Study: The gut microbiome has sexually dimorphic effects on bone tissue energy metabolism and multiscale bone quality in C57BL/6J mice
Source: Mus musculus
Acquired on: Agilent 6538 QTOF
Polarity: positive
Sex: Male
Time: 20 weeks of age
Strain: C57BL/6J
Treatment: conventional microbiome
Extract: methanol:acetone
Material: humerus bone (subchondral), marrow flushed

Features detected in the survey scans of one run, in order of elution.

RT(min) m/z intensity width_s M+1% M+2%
4.82 394.869 3.4e3 5 - -
4.84 495.123 8.3e3 5 - -
4.84 348.007 5.9e3 5 - -
4.84 126.124 3.3e3 11 - -
4.86 414.698 9.5e3 5 - -
4.88 160.127 9.6e3 14 - -
4.91 144.079 8.0e3 5 - -
4.91 194.010 6.6e3 5 - -
4.93 789.433 8.0e3 10 - -
4.93 134.016 6.9e3 8 - -
4.95 158.114 6.7e3 12 - -
4.97 113.105 7.4e3 11 - -
5.02 150.072 8.8e3 7 - -
5.04 142.082 8.2e3 18 - -
5.04 149.055 8.2e3 8 - -
5.04 226.037 7.6e3 8 - -
5.04 204.153 6.7e3 7 - -
5.04 118.120 6.0e3 22 - -
5.06 120.010 8.7e3 12 - -
5.06 112.046 6.1e3 16 - -
5.09 112.109 6.7e3 7 - -
5.11 143.078 8.5e3 7 - -
5.11 383.031 8.0e3 8 - -
5.11 690.412 7.8e3 5 - -
5.13 428.277 9.2e3 11 - -
5.13 724.469 8.1e3 10 - -
5.13 399.006 6.2e3 5 - -
5.13 420.989 6.1e3 5 - -
5.13 557.357 5.9e3 7 - -
5.13 360.998 5.5e3 7 - -
5.13 207.992 5.4e3 7 - -
5.16 220.090 9.4e3 7 - -
5.16 458.295 8.5e3 12 - -
5.16 486.325 7.9e3 10 - -
5.16 270.060 7.0e3 11 - -
5.16 157.166 6.5e3 7 - -
5.16 185.958 6.5e3 11 - -
5.16 498.332 5.8e3 7 - -
5.16 141.134 5.5e3 16 - -
5.18 137.106 9.6e3 196 - -
5.18 212.140 5.8e3 104 - -
5.18 110.067 5.8e3 22 - -
5.18 470.322 5.5e3 11 - -
5.18 472.270 4.9e3 8 - -
5.18 123.135 4.7e3 232 - -
5.20 260.190 8.6e3 10 - -
5.20 547.279 7.0e3 8 - -
5.20 322.184 6.4e3 5 - -
5.20 222.143 6.4e3 10 - -
5.20 160.127 5.1e3 14 - -
5.20 430.295 4.9e3 5 - -
5.22 684.431 9.5e3 10 - -
5.22 332.034 8.6e3 18 - -
5.22 361.177 5.7e3 10 - -
5.22 836.531 5.7e3 18 - -
5.22 112.895 5.2e3 11 - -
5.25 488.229 9.4e3 11 - -
5.25 348.007 8.7e3 15 - -
5.25 474.283 8.3e3 10 - -
5.25 530.279 5.3e3 10 - -
5.25 191.134 5.2e3 12 - -
5.27 580.256 9.4e3 10 - -
5.27 150.012 9.1e3 8 - -
5.27 139.117 7.8e3 31 - -
5.27 106.047 4.6e3 7 - -
5.27 371.320 4.0e3 5 - -
5.27 114.054 4.0e3 11 - -
5.27 442.273 3.3e3 5 - -
5.29 365.273 7.5e3 11 - -
5.29 381.243 6.8e3 11 - -
5.29 288.221 5.9e3 10 - -
5.29 409.276 4.8e3 5 - -
5.29 588.301 4.2e3 8 - -
5.31 577.303 4.7e3 7 - -
5.31 199.985 4.2e3 14 - -
5.31 644.329 3.6e3 5 - -
5.34 109.073 4.4e3 8 - -
5.36 590.285 7.3e3 5 - -
5.36 343.287 7.1e3 8 - -
5.36 893.460 6.9e3 8 - -
5.36 207.962 5.9e3 8 - -
5.36 176.007 5.0e3 7 - -
5.36 101.962 4.8e3 15 - -
5.36 604.292 4.3e3 7 - -
5.36 124.218 3.8e3 7 - -
5.36 606.312 3.7e3 8 - -
5.38 476.193 7.7e3 10 - -
5.38 298.040 7.6e3 12 - -
5.38 111.940 6.2e3 26 - -
5.38 597.362 4.9e3 8 - -
5.38 454.209 4.6e3 5 - -
5.41 166.128 7.1e3 104 - -
5.41 340.034 5.6e3 5 - -
5.41 126.089 4.7e3 91 - -
5.41 142.082 3.7e3 8 - -
5.43 192.039 4.2e3 16 - -
5.45 126.961 8.5e3 26 - -
5.45 180.095 6.3e3 12 - -
5.45 159.003 6.0e3 15 - -
5.47 145.103 9.5e3 19 - -
